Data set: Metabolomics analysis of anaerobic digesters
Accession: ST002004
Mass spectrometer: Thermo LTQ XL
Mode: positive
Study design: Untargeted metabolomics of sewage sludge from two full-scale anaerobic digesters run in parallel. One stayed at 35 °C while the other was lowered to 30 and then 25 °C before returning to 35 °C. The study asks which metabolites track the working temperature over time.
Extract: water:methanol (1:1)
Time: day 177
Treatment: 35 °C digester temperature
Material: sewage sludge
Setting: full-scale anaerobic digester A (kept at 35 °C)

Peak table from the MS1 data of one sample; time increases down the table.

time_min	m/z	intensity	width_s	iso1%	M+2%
14.13	79.991	1.1e4	7	-	-
14.13	212.086	1.0e4	17	-	-
14.13	243.287	9.2e3	4	-	-
14.15	123.091	4.4e5	8	-	-
14.15	96.922	1.8e4	6	-	-
14.15	455.348	1.2e4	33	-	-
14.16	165.109	2.4e5	4	-	-
14.16	104.107	2.0e4	9	-	-
14.16	167.110	1.0e4	29	-	-
14.16	232.929	8.1e3	8	-	-
14.18	200.032	1.3e4	12	-	-
14.18	163.132	9.5e3	30	-	-
14.19	261.130	8.7e3	8	-	-
14.20	158.996	4.5e5	4	-	-
14.20	98.975	3.6e4	14	-	-
14.20	256.950	1.8e4	7	-	-
14.20	166.112	1.4e4	21	-	-
14.22	218.996	1.4e4	10	-	-
14.22	90.525	1.3e4	16	-	-
14.22	197.960	1.2e4	15	-	-
14.22	524.304	1.1e4	12	-	-
14.22	177.007	1.0e4	20	-	-
14.22	217.104	8.7e3	6	-	-
14.23	268.103	1.9e4	4	-	-
14.23	144.982	1.3e4	7	-	-
14.23	200.011	1.1e4	7	-	-
14.25	98.975	3.9e4	13	-	-
14.25	449.216	1.0e4	12	-	-
14.26	143.994	1.1e4	51	-	-
14.26	305.157	1.0e4	15	-	-
14.28	200.018	3.2e4	17	-	-
14.28	166.113	1.1e4	21	-	-
14.32	223.010	1.1e4	12	-	-
14.32	273.167	7.7e3	8	-	-
14.32	330.897	7.6e3	4	-	-
14.35	164.106	8.1e4	11	-	-
14.35	200.019	4.2e4	16	-	-
14.35	496.956	1.5e4	23	-	-
14.37	200.028	3.6e4	25	-	-
14.37	286.121	1.6e4	18	-	-
14.37	320.978	1.1e4	11	-	-
14.37	572.942	1.1e4	7	-	-
14.37	301.983	8.2e3	20	-	-
14.37	98.000	7.9e3	6	-	-
14.37	360.958	7.5e3	14	-	-
14.38	131.117	1.5e4	12	-	-
14.38	158.000	7.8e3	20	-	-
14.40	200.027	4.7e4	44	-	-
14.40	168.122	8.7e3	7	-	-
14.41	287.116	9.7e4	14	-	-
14.41	325.070	1.5e4	10	-	-
14.43	150.094	1.5e4	20	-	-
14.44	158.985	2.4e4	20	-	-
14.44	436.944	1.8e4	40	-	-
14.44	139.990	1.7e4	7	-	-
14.44	124.086	1.5e4	24	-	-
14.44	257.976	1.4e4	11	-	-
14.44	611.355	1.3e4	43	-	-
14.44	257.967	1.2e4	9	-	-
14.44	261.047	1.2e4	15	-	-
14.44	194.693	1.1e4	41	-	-
14.44	221.021	9.1e3	5	-	-
14.46	184.045	7.1e4	22	-	-
14.46	77.071	2.0e4	27	-	-
14.46	139.990	1.4e4	19	-	-
14.46	243.287	1.0e4	26	-	-
14.46	200.035	1.0e4	22	-	-
14.47	123.091	4.3e5	9	-	-
14.47	166.113	1.4e4	48	-	-
14.47	199.001	1.2e4	31	-	-
14.47	201.020	1.1e4	19	-	-
14.49	287.116	9.6e4	27	-	-
14.49	175.118	1.9e4	12	-	-
14.49	326.068	1.8e4	34	-	-
14.49	191.022	1.6e4	11	-	-
14.49	239.106	1.4e4	30	-	-
14.49	268.102	1.4e4	11	-	-
14.49	102.033	1.2e4	12	-	-
14.49	98.965	1.1e4	17	-	-
14.50	74.096	1.1e5	28	-	-
14.50	183.061	3.6e4	26	-	-
14.50	286.107	1.4e4	15	-	-
14.50	551.353	8.9e3	8	-	-
14.50	142.034	7.8e3	6	-	-
14.52	181.981	1.1e4	4	-	-
14.53	104.992	3.5e4	23	-	-
14.53	82.026	1.3e4	21	-	-
14.53	104.107	1.2e4	24	-	-
14.53	186.043	1.2e4	6	-	-
14.53	268.103	1.1e4	5	-	-
14.54	123.091	4.3e5	5	-	-
14.54	164.124	8.8e3	13	-	-
14.57	201.072	1.1e4	21	-	-
14.59	112.895	2.0e4	13	-	-
14.59	96.921	1.0e4	8	-	-
14.59	131.162	8.2e3	12	-	-
14.60	118.086	3.2e4	62	-	-
14.60	282.013	2.2e4	13	-	-
14.62	165.109	2.8e5	26	-	-
14.62	202.055	1.5e4	21	-	-
14.62	305.156	8.8e3	6	-	-
14.62	398.988	8.0e3	8	-	-
14.63	98.975	6.3e4	20	-	-
14.63	286.122	1.0e4	6	-	-
14.63	223.010	9.1e3	9	-	-
14.63	83.060	8.7e3	17	-	-
14.63	324.061	8.5e3	5	-	-
14.66	301.008	1.9e4	8	-	-
14.68	212.086	1.0e4	12	-	-
14.68	310.091	1.0e4	14	-	-
14.68	155.154	1.0e4	38	-	-
14.68	259.060	9.0e3	4	-	-
14.68	218.974	8.9e3	15	-	-
14.68	568.332	8.4e3	7	-	-
14.69	358.012	3.0e4	51	-	-
14.69	241.528	2.5e4	16	-	-
14.69	202.019	2.3e4	89	-	-
14.69	164.140	1.6e4	32	-	-
14.69	286.107	1.2e4	6	-	-
14.69	197.960	1.1e4	17	-	-
14.69	102.033	1.1e4	8	-	-
14.69	60.057	9.4e3	14	-	-
14.71	474.974	3.1e4	52	-	-
14.71	164.079	1.9e4	20	-	-
14.71	256.951	1.9e4	16	-	-
14.71	464.305	1.1e4	18	-	-
14.71	158.000	9.4e3	8	-	-
14.71	320.523	7.9e3	10	-	-
14.71	221.021	7.5e3	14	-	-
14.72	256.973	1.2e5	116	-	-
14.72	237.978	4.8e4	95	-	-
14.72	255.989	3.3e4	28	-	-
14.72	268.097	2.7e4	17	-	-
14.72	262.042	1.6e4	11	-	-
14.72	301.984	1.6e4	43	-	-
14.72	107.031	1.6e4	8	-	-
14.72	167.110	1.4e4	9	-	-
14.72	124.095	1.1e4	12	-	-
14.72	164.126	9.4e3	9	-	-
14.74	320.978	1.5e4	23	-	-
14.74	256.946	1.5e4	13	-	-
14.75	201.026	2.6e5	86	11	-
14.75	81.520	3.3e4	17	-	-
14.75	199.982	1.1e4	19	-	-
14.75	117.113	1.0e4	12	-	-
14.77	158.012	3.8e5	27	-	-
14.77	165.109	3.0e5	30	-	-
14.77	256.964	2.4e5	54	-	-
14.77	158.984	2.6e4	16	-	-
14.78	164.116	3.7e4	13	-	-
14.78	185.021	1.5e4	15	-	-
14.78	325.071	1.1e4	12	-	-
14.80	241.049	6.1e4	72	-	-
14.80	277.477	2.2e4	18	-	-
14.80	200.063	1.4e4	22	-	-
14.80	72.879	7.9e3	19	-	-
14.81	200.032	1.5e4	6	-	-
14.81	162.988	1.1e4	10	-	-
14.81	131.162	8.7e3	14	-	-
14.83	317.989	3.3e4	38	-	-
14.83	261.047	1.6e4	31	-	-
14.83	325.072	1.6e4	25	-	-
14.83	158.001	8.8e3	12	-	-
14.84	166.106	1.7e5	144	-	-
14.84	182.031	3.5e4	56	-	-
14.84	183.047	3.3e4	22	-	-
14.84	256.954	1.6e4	11	-	-
14.84	96.921	1.4e4	40	-	-
14.86	384.082	3.8e4	93	-	-
14.86	222.026	1.5e4	14	-	-
14.86	139.999	1.5e4	43	-	-
14.86	139.989	1.4e4	30	-	-
14.86	181.981	1.1e4	18	-	-
14.86	508.331	1.1e4	11	-	-
14.86	157.996	1.0e4	7	-	-
14.86	391.224	8.1e3	12	-	-
14.87	356.472	2.4e4	38	-	-
14.87	355.945	1.4e4	13	-	-
14.87	199.941	1.2e4	49	-	-
14.87	251.043	9.4e3	11	-	-
14.87	278.054	7.6e3	4	-	-
14.89	316.985	4.1e5	59	-	-
14.89	199.039	4.0e5	92	-	-
14.89	204.015	6.9e4	86	-	-
14.89	316.001	6.3e4	68	-	-
14.89	105.042	2.5e4	16	-	-
14.89	158.987	1.9e4	13	-	-
14.89	163.132	8.5e3	6	-	-
14.89	124.086	8.5e3	8	-	-
14.90	200.028	3.7e4	9	-	-
14.90	90.525	2.1e4	23	-	-
14.90	159.999	2.0e4	23	-	-
14.90	288.117	1.2e4	15	-	-
14.91	98.975	6.9e4	18	-	-
14.93	80.993	1.4e4	28	-	-
14.94	158.012	4.0e5	14	-	-
14.94	223.010	1.7e4	28	-	-
14.94	79.990	1.3e4	10	-	-
14.94	611.354	1.3e4	13	-	-
14.96	200.027	5.0e4	28	-	-
14.96	150.094	1.5e4	5	-	-
14.96	164.127	9.2e3	6	-	-
14.96	194.696	8.1e3	6	-	-
14.97	164.106	5.1e4	4	-	-
14.97	572.942	1.8e4	43	-	-
14.97	98.000	1.3e4	12	-	-
14.99	297.991	3.6e5	56	7	-
14.99	181.031	1.5e4	16	-	-
14.99	213.934	1.4e4	30	-	-
14.99	139.990	1.4e4	10	-	-
14.99	212.087	8.1e3	10	-	-
15.00	146.094	2.5e4	7	-	-
15.00	200.041	2.3e4	18	-	-
15.00	240.015	2.0e4	17	-	-
15.00	200.945	1.1e4	25	-	-
15.00	163.132	1.1e4	6	-	-
15.02	260.044	1.7e5	83	-	-
15.02	256.947	1.7e4	17	-	-
15.02	158.981	1.4e4	33	-	-
15.02	302.305	1.2e4	12	-	-
15.02	303.067	8.8e3	15	-	-
15.03	287.116	7.7e4	14	-	-
15.03	77.071	1.9e4	12	-	-
15.03	256.939	1.7e4	10	-	-
15.03	98.964	1.0e4	18	-	-
15.05	123.091	4.5e5	16	-	-
15.05	377.007	5.2e4	44	-	-
15.05	262.041	2.5e4	5	-	-
15.05	307.488	2.2e4	19	-	-
15.05	105.042	2.0e4	10	-	-
15.05	107.031	1.6e4	12	-	-
15.05	217.104	1.1e4	12	-	-
15.05	452.918	1.1e4	28	-	-
15.05	162.989	9.9e3	16	-	-
15.06	260.957	1.0e4	21	-	-
15.06	243.287	1.0e4	15	-	-
15.08	218.996	3.8e4	6	-	-
15.08	496.956	1.3e4	37	-	-
15.08	200.105	1.2e4	51	-	-
15.08	102.033	1.1e4	15	-	-
15.08	60.057	9.3e3	11	-	-
15.09	256.944	1.2e4	13	-	-
15.09	124.086	9.6e3	8	-	-
15.09	199.001	8.5e3	10	-	-
15.11	86.517	1.5e4	6	-	-
15.11	524.305	1.2e4	40	-	-
15.11	464.306	1.1e4	17	-	-
15.11	155.154	9.0e3	21	-	-
15.12	158.012	4.1e5	10	3	-
15.12	354.941	1.1e5	103	-	-
15.12	414.953	6.8e4	59	-	-
15.12	274.274	1.6e4	33	-	-
15.12	164.049	1.6e4	165	-	-
15.12	258.971	9.6e3	15	-	-
15.12	278.054	9.4e3	7	-	-
15.12	83.060	7.9e3	8	-	-
15.14	414.321	1.9e4	20	-	-
15.14	232.929	8.4e3	5	-	-
15.14	259.060	8.4e3	15	-	-
15.14	269.101	7.7e3	6	-	-
15.15	158.987	2.1e4	12	-	-
15.15	326.066	1.5e4	43	-	-
15.15	257.977	8.4e3	22	-	-
15.17	146.094	2.1e4	7	-	-
15.17	185.021	1.1e4	8	-	-
15.18	165.109	2.8e5	8	5	-
15.18	217.049	5.6e4	87	-	-
15.18	105.042	2.0e4	5	-	-
15.18	143.994	1.7e4	18	-	-
15.18	164.079	1.1e4	12	-	-
15.18	117.113	1.1e4	7	-	-
15.18	339.971	9.1e3	6	-	-
15.20	256.939	1.8e4	13	-	-
15.20	139.991	1.4e4	13	-	-
15.20	218.974	1.4e4	30	-	-
15.20	386.483	9.7e3	9	-	-
15.21	101.071	5.3e4	139	-	-
15.21	200.019	4.4e4	6	-	-
15.21	480.280	1.5e4	15	-	-
15.21	262.042	1.0e4	6	-	-
15.21	202.056	7.7e3	13	-	-
15.22	164.106	6.1e4	9	-	-
15.24	325.072	2.3e4	11	-	-
15.24	208.557	1.4e4	62	-	-
15.24	60.045	1.2e4	9	-	-
15.24	164.124	1.1e4	20	-	-
15.24	288.117	9.3e3	8	-	-
15.24	212.086	8.7e3	7	-	-
15.25	59.062	1.7e4	10	-	-
15.25	200.031	1.7e4	32	-	-
15.25	257.967	1.5e4	50	-	-
15.25	164.121	1.4e4	27	-	-
15.25	223.010	1.2e4	14	-	-
15.27	112.895	1.7e4	21	-	-
15.27	330.336	7.9e3	12	-	-
15.28	200.027	4.4e4	38	-	-
15.28	355.945	1.4e4	11	-	-
15.28	256.950	1.1e4	16	-	-
15.28	286.108	9.2e3	8	-	-
15.28	524.306	9.1e3	5	-	-
15.28	324.060	8.4e3	5	-	-
15.28	172.152	8.1e3	9	-	-
15.30	287.116	7.3e4	35	-	-
15.30	96.921	1.2e4	28	-	-
15.30	286.120	1.0e4	6	-	-
15.30	124.087	9.9e3	10	-	-
15.30	158.000	9.3e3	18	-	-
15.31	232.929	1.2e4	20	-	-
15.31	199.982	1.0e4	27	-	-
15.31	356.940	8.9e3	12	-	-
15.33	200.019	4.2e4	8	-	-
15.33	435.250	2.5e4	100	-	-
15.33	177.006	1.8e4	10	-	-
15.33	139.990	1.1e4	14	-	-
15.33	219.013	9.5e3	13	-	-
15.33	197.960	9.5e3	34	-	-
15.33	158.989	8.6e3	7	-	-
15.34	117.113	1.8e4	5	-	-
15.34	197.955	1.6e4	51	-	-
15.34	157.997	1.1e4	14	-	-
15.34	239.106	9.7e3	20	-	-
15.34	131.162	8.6e3	11	-	-
15.34	167.110	7.9e3	13	-	-
15.36	207.488	1.0e4	10	-	-
15.37	151.096	1.8e4	30	-	-
15.37	268.097	1.6e4	18	-	-
15.37	572.942	1.2e4	7	-	-
15.39	184.045	2.8e4	7	-	-
15.39	200.042	1.9e4	26	-	-
15.40	158.984	3.1e4	13	-	-
15.40	112.895	1.9e4	24	-	-
15.40	256.951	1.8e4	38	-	-
15.40	256.955	9.9e3	12	-	-
15.40	166.116	8.4e3	17	-	-
15.42	98.975	6.1e4	6	-	-
15.42	213.934	1.8e4	32	-	-
15.42	102.034	1.4e4	14	-	-
15.42	524.305	1.1e4	6	-	-
15.42	200.063	9.5e3	24	-	-
15.42	358.368	8.6e3	9	-	-
15.42	217.104	7.3e3	9	-	-
15.43	146.093	2.0e4	22	-	-
15.43	321.131	1.0e4	18	-	-
15.43	69.044	7.5e3	12	-	-
15.45	166.114	1.5e4	36	-	-
15.45	59.053	8.1e3	18	-	-
15.45	260.957	7.4e3	16	-	-
15.46	218.996	2.5e4	18	-	-
15.46	77.071	2.2e4	25	-	-
15.46	611.355	1.3e4	20	-	-
15.46	168.123	1.2e4	13	-	-
15.48	200.031	1.7e4	24	-	-
15.48	411.321	1.0e4	39	-	-
15.49	223.010	1.3e4	8	-	-
15.49	193.142	8.1e3	9	-	-
15.51	164.106	6.3e4	20	-	-
15.51	268.097	1.3e4	10	-	-
15.51	286.120	9.4e3	6	-	-
15.54	146.094	2.3e4	4	-	-
15.54	105.042	1.6e4	15	-	-
15.54	199.180	1.2e4	41	-	-
15.54	158.000	1.1e4	10	-	-
15.54	146.099	1.1e4	13	-	-
15.54	59.047	7.8e3	17	-	-
15.55	98.975	5.6e4	9	-	-
15.55	200.018	3.2e4	21	-	-
15.55	118.086	1.7e4	7	-	-
15.55	572.941	1.6e4	9	-	-
15.55	325.072	1.3e4	12	-	-
15.55	164.140	1.3e4	9	-	-
15.55	165.013	7.8e3	9	-	-
15.57	294.929	4.5e4	145	-	-
15.57	124.086	1.1e4	10	-	-
15.57	256.945	9.0e3	12	-	-
15.57	267.172	7.9e3	12	-	-
15.58	164.106	4.2e4	5	-	-
15.58	228.494	7.9e3	13	-	-
15.60	117.113	1.4e4	8	-	-
15.60	139.991	1.2e4	11	-	-
15.60	83.060	1.2e4	53	-	-
15.60	251.044	1.0e4	5	-	-
15.60	269.099	8.8e3	11	-	-
15.60	197.960	8.3e3	6	-	-
15.60	391.224	8.3e3	5	-	-
15.61	192.141	5.0e4	12	-	-
15.63	158.012	2.7e5	4	-	-
15.63	90.525	1.7e4	8	-	-
15.63	219.013	9.9e3	7	-	-
15.63	172.907	8.3e3	6	-	-
15.63	64.016	7.7e3	7	-	-
15.65	165.109	2.0e5	26	-	-
15.65	512.930	1.4e4	17	-	-
15.65	143.994	1.2e4	22	-	-
15.65	464.306	7.9e3	10	-	-
15.67	325.072	1.4e4	12	-	-
15.67	286.106	9.7e3	9	-	-
15.68	104.992	2.1e4	26	-	-
15.68	197.955	1.3e4	50	-	-
15.68	239.106	8.9e3	10	-	-
15.68	222.026	8.2e3	17	-	-
